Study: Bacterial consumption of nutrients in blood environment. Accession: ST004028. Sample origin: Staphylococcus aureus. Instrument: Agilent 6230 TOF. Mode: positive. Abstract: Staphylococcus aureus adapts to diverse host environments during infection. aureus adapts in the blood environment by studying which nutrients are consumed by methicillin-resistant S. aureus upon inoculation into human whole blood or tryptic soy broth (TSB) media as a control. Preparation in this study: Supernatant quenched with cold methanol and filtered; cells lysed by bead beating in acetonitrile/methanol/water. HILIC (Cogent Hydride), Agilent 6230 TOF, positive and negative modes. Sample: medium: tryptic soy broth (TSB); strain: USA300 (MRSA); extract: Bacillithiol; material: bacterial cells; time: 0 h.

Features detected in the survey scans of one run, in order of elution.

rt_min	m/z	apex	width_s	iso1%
21.12	232.151	9.7e3	53	-
21.12	288.113	8.7e3	87	-
21.12	199.126	8.1e3	5	-
21.14	213.106	1.8e4	16	-
21.14	219.138	8.8e3	10	-
21.16	287.092	1.0e4	15	-
21.16	254.117	1.0e4	12	-
21.16	302.968	1.0e4	10	-
21.16	305.120	8.4e3	20	-
21.16	159.079	7.3e3	14	-
21.17	241.094	3.3e4	8	-
21.17	228.099	2.9e4	11	-
21.19	235.111	1.5e4	25	-
21.19	296.158	1.1e4	94	-
21.19	172.087	1.0e4	26	-
21.19	329.160	1.0e4	324	-
21.19	218.150	8.7e3	9	-
21.19	520.342	7.4e3	133	-
21.21	196.095	1.3e4	45	-
21.21	280.161	1.1e4	40	-
21.21	108.105	1.1e4	10	-
21.21	321.028	9.7e3	107	-
21.21	147.002	8.3e3	61	-
21.22	246.123	1.5e4	30	-
21.22	212.104	1.1e4	21	-
21.22	163.579	9.4e3	6	-
21.24	297.161	1.4e4	9	-
21.24	399.245	8.4e3	60	-
21.24	237.221	7.3e3	171	-
21.26	285.117	1.6e4	99	-
21.27	182.087	1.8e4	15	-
21.27	199.091	1.2e4	34	-
21.27	315.025	1.2e4	9	-
21.27	175.039	9.4e3	30	-
21.27	305.116	9.2e3	6	-
21.27	189.063	9.0e3	23	-
21.27	316.977	8.9e3	64	-
21.29	264.102	7.6e3	7	-
21.31	278.206	2.2e4	55	-
21.31	262.087	1.5e4	16	-
21.32	241.090	3.3e4	15	-
21.32	240.126	1.3e4	76	-
21.32	312.020	7.3e3	23	-
21.32	115.117	7.1e3	283	-
21.34	218.047	8.6e3	10	-
21.36	322.189	2.0e4	69	-
21.36	205.059	1.7e4	69	-
21.36	142.069	1.2e4	51	-
21.36	224.102	8.5e3	21	-
21.36	304.265	7.7e3	143	-
21.37	134.084	2.4e4	19	-
21.37	212.105	9.8e3	21	-
21.37	224.107	8.1e3	7	-
21.39	157.021	1.8e4	54	-
21.39	273.089	1.1e4	18	-
21.41	182.089	1.6e4	11	-
21.42	287.094	9.6e3	6	-
21.42	351.183	8.0e3	8	-
21.44	276.989	9.4e3	43	-
21.44	218.044	8.8e3	6	-
21.44	250.176	7.3e3	16	-
21.46	192.068	1.2e4	10	-
21.46	192.118	7.4e3	5	-
21.47	218.149	8.4e3	27	-
21.51	127.069	3.3e4	37	-
21.51	233.076	1.9e4	59	-
21.51	158.997	1.4e4	10	-
21.51	337.053	1.2e4	18	-
21.52	200.016	2.2e4	7	-
21.52	362.975	8.3e3	12	-
21.52	264.101	7.9e3	6	-
21.54	228.097	3.0e4	73	-
21.54	254.118	1.0e4	26	-
21.54	345.012	7.5e3	8	-
21.56	252.989	8.9e3	45	-
21.56	305.120	8.8e3	20	-
21.56	316.989	8.2e3	10	-
21.56	279.212	7.7e3	63	-
21.56	263.180	7.1e3	20	-
21.57	223.106	2.4e4	12	-
21.57	327.150	1.4e4	84	-
21.59	177.091	1.5e4	93	-
21.59	115.081	1.3e4	10	-
21.59	280.155	1.1e4	10	-
21.62	80.046	3.3e4	26	-
21.62	134.084	2.3e4	19	-
21.62	291.109	1.0e4	42	-
21.64	262.084	1.4e4	18	-
21.64	196.096	1.3e4	20	-
21.64	302.970	1.1e4	31	-
21.66	287.094	1.1e4	33	-
21.66	216.085	8.9e3	10	-
21.67	171.086	2.1e4	36	-
21.67	323.161	1.2e4	44	-
21.69	192.068	1.1e4	11	-
21.69	362.981	8.8e3	6	-
21.69	159.079	7.1e3	21	-
21.71	219.053	9.6e3	21	-
21.72	199.126	7.7e3	9	-
21.74	153.073	1.2e4	346	-
21.76	280.158	1.1e4	26	-
21.76	125.552	7.1e3	58	-
21.77	213.110	1.8e4	15	-
21.79	236.105	1.0e4	9	-
21.79	175.037	8.7e3	18	-
21.79	145.009	7.1e3	17	-
21.81	277.132	1.3e4	16	-
21.81	272.105	1.2e4	36	-
21.81	276.084	1.1e4	26	-
21.81	327.077	1.1e4	197	-
21.81	209.187	1.0e4	28	-
21.81	172.085	1.0e4	6	-
21.81	266.117	7.7e3	19	-
21.82	158.998	1.4e4	7	-
21.82	142.067	1.0e4	25	-
21.82	224.107	8.1e3	19	-
21.82	318.171	7.3e3	15	-
21.84	273.085	1.0e4	5	-
21.84	212.106	8.8e3	6	-
21.86	246.069	2.4e4	12	-
21.86	412.958	7.1e3	7	-
21.87	241.094	3.4e4	11	-
21.87	233.077	1.9e4	19	-
21.87	196.094	1.3e4	28	-
21.87	296.158	1.1e4	9	-
21.87	154.072	7.3e3	67	-
21.89	216.086	9.5e3	11	-
21.89	305.117	8.3e3	11	-
21.91	218.050	8.4e3	14	-
21.92	263.183	7.3e3	13	-
21.94	171.088	2.1e4	19	-
21.94	351.183	7.9e3	29	-
21.96	264.103	7.5e3	6	-
21.97	198.107	1.8e4	12	-
21.97	270.116	1.4e4	30	-
21.97	250.177	7.1e3	9	-
21.99	307.130	1.2e4	53	-
21.99	219.054	9.8e3	63	-
21.99	254.119	8.5e3	9	-
21.99	67.522	7.2e3	113	-
22.01	235.109	1.8e4	25	-
22.01	232.106	1.6e4	6	-
22.01	412.963	7.2e3	58	-
22.02	233.081	1.8e4	6	-
22.02	248.150	7.4e3	6	-
22.04	316.978	7.5e3	20	-
22.06	159.002	1.5e4	17	-
22.06	297.161	1.4e4	25	-
22.07	305.122	8.2e3	9	-
22.09	337.053	1.2e4	16	-
22.09	276.086	1.1e4	10	-
22.11	234.111	1.3e4	19	-
22.11	240.127	1.1e4	61	-
22.12	278.205	2.1e4	22	-
22.12	157.021	1.7e4	43	-
22.12	413.229	9.4e3	13	-
22.14	297.155	1.4e4	46	-
22.14	277.133	1.4e4	13	-
22.16	127.069	3.2e4	9	-
22.16	204.018	1.2e4	13	-
22.16	121.555	1.2e4	73	-
22.16	362.978	8.8e3	92	-
22.16	175.042	8.3e3	25	-
22.17	134.084	2.2e4	5	-
22.17	322.184	2.0e4	18	-
22.17	281.141	1.5e4	15	-
22.17	302.971	1.1e4	79	-
22.17	322.241	1.0e4	12	-
22.19	205.058	1.6e4	21	-
22.19	319.140	7.9e3	64	-
22.19	218.047	7.5e3	9	-
22.21	262.086	1.5e4	46	-
22.21	287.094	1.1e4	9	-
22.21	273.084	1.1e4	21	-
22.21	351.183	7.6e3	6	-
22.22	293.143	2.9e4	7	-
22.22	147.000	8.2e3	43	-
22.22	316.978	8.2e3	7	-
22.24	172.087	1.1e4	46	-
22.27	254.118	9.4e3	12	-
22.31	204.021	1.1e4	13	-
22.31	250.176	7.7e3	12	-
22.32	315.028	1.2e4	158	-
22.32	236.122	1.0e4	7	-
22.32	216.087	9.4e3	14	-
22.32	264.107	9.0e3	26	-
22.32	266.118	7.7e3	12	-
22.34	127.069	3.1e4	8	-
22.34	132.087	1.6e4	18	-
22.34	270.120	1.3e4	26	-
22.34	248.088	1.3e4	11	-
22.34	307.130	1.3e4	67	-
22.34	337.050	1.2e4	13	-
22.34	413.235	9.7e3	17	-
22.34	305.122	8.3e3	9	-
22.34	288.114	8.1e3	56	-
22.36	159.080	7.7e3	6	-
22.37	80.046	3.3e4	37	-
22.37	273.086	1.0e4	7	-
22.39	170.074	1.5e4	60	-
